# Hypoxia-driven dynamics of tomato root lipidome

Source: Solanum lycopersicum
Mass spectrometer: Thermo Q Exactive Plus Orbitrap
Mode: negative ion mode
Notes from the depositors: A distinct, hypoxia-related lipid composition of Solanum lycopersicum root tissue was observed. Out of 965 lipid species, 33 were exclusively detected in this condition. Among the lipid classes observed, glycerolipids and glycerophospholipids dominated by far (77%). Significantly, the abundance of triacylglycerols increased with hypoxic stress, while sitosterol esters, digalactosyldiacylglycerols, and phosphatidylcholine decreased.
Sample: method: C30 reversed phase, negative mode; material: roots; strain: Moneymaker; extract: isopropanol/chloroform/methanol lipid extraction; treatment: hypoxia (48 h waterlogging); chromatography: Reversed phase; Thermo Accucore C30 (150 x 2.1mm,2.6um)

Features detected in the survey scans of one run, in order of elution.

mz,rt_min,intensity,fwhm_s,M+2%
103.039,37.83,1.8e5,59,-
112.945,37.87,2.4e5,16,-
113.022,37.87,1.0e5,6,-
112.980,37.89,2.1e5,10,-
112.946,37.93,1.4e5,2,-
112.980,38.02,2.4e5,30,-
112.981,38.02,2.3e5,18,-
101.932,38.02,6.8e4,22,-
138.018,38.04,1.7e5,21,-
203.940,38.04,6.2e4,126,-
119.106,38.06,9.9e4,683,-
113.023,38.11,2.6e5,6,-
100.932,38.14,5.0e5,12,-
112.945,38.15,2.3e5,6,-
116.920,38.15,2.2e5,7,-
520.910,38.17,2.0e5,294,-
113.023,38.24,2.8e5,7,-
158.990,38.28,9.5e4,123,-
134.894,38.31,3.2e5,4,-
113.022,38.31,2.8e5,8,-
112.981,38.32,2.8e5,15,-
112.946,38.32,2.2e5,17,-
100.945,38.32,1.3e5,492,-
231.931,38.34,5.7e5,36,-
137.034,38.34,7.3e4,618,-
234.929,38.37,4.3e5,9,-
230.931,38.37,3.9e5,9,-
162.892,38.37,2.4e5,22,-
100.924,38.37,2.1e5,6,-
204.940,38.37,2.0e5,28,-
160.892,38.37,1.4e5,29,-
156.894,38.37,1.4e5,43,-
159.893,38.37,1.3e5,53,-
201.940,38.37,1.2e5,59,-
198.941,38.37,1.2e5,106,-
158.892,38.37,8.6e4,25,-
206.942,38.37,8.2e4,11,-
161.893,38.37,8.1e4,38,-
200.939,38.37,8.0e4,16,-
316.948,38.39,5.0e5,6,-
233.930,38.39,4.6e5,10,-
238.932,38.39,2.9e5,9,-
232.930,38.39,2.5e5,11,-
235.931,38.39,2.3e5,8,-
202.939,38.39,1.1e5,131,-
164.894,38.39,8.7e4,40,-
128.958,38.42,4.9e5,6,-
260.916,38.42,4.3e5,6,-
261.914,38.42,3.3e5,8,-
328.904,38.42,2.1e5,6,-
118.935,38.42,1.6e5,18,-
262.912,38.42,1.4e5,6,-
329.901,38.42,1.4e5,6,-
264.934,38.42,1.2e5,5,-
134.921,38.42,1.2e5,6,-
176.912,38.42,1.2e5,14,-
157.011,38.42,9.1e4,8,-
330.899,38.42,8.9e4,5,-
127.036,38.42,8.6e4,8,-
102.931,38.42,8.1e4,8,-
115.915,38.42,7.5e4,9,-
397.889,38.42,7.2e4,6,-
196.946,38.42,6.1e4,8,-
235.085,38.45,9.1e4,20,-
160.990,38.45,7.9e4,17,-
343.995,38.45,7.2e4,9,-
117.918,38.47,4.0e5,9,-
224.880,38.47,3.6e5,26,-
131.914,38.47,3.3e5,27,-
192.890,38.47,1.1e5,24,-
116.931,38.47,8.0e4,24,-
101.940,38.47,7.2e4,8,-
219.878,38.50,5.6e5,28,-
216.879,38.50,5.2e5,27,-
100.925,38.50,4.4e5,15,-
221.878,38.50,3.5e5,26,-
312.836,38.50,3.3e5,8,-
228.905,38.50,2.3e5,13,-
188.887,38.50,1.5e5,24,-
184.889,38.50,1.5e5,26,-
101.923,38.50,1.4e5,34,-
102.931,38.50,1.2e5,29,-
186.887,38.50,9.4e4,29,-
328.831,38.50,9.4e4,7,-
328.810,38.50,8.3e4,7,-
115.961,38.50,7.1e4,8,-
128.927,38.50,7.0e4,36,-
326.888,38.50,6.3e4,7,-
160.978,38.50,6.3e4,12,-
274.896,38.52,4.1e5,10,-
156.980,38.52,3.7e5,31,-
218.877,38.52,3.2e5,28,-
333.856,38.52,2.8e5,10,-
130.928,38.52,2.7e5,25,-
190.888,38.52,2.4e5,27,-
187.888,38.52,1.7e5,27,-
242.906,38.52,1.6e5,11,-
117.924,38.52,1.3e5,25,-
115.915,38.52,1.1e5,14,-
115.879,38.52,1.1e5,14,-
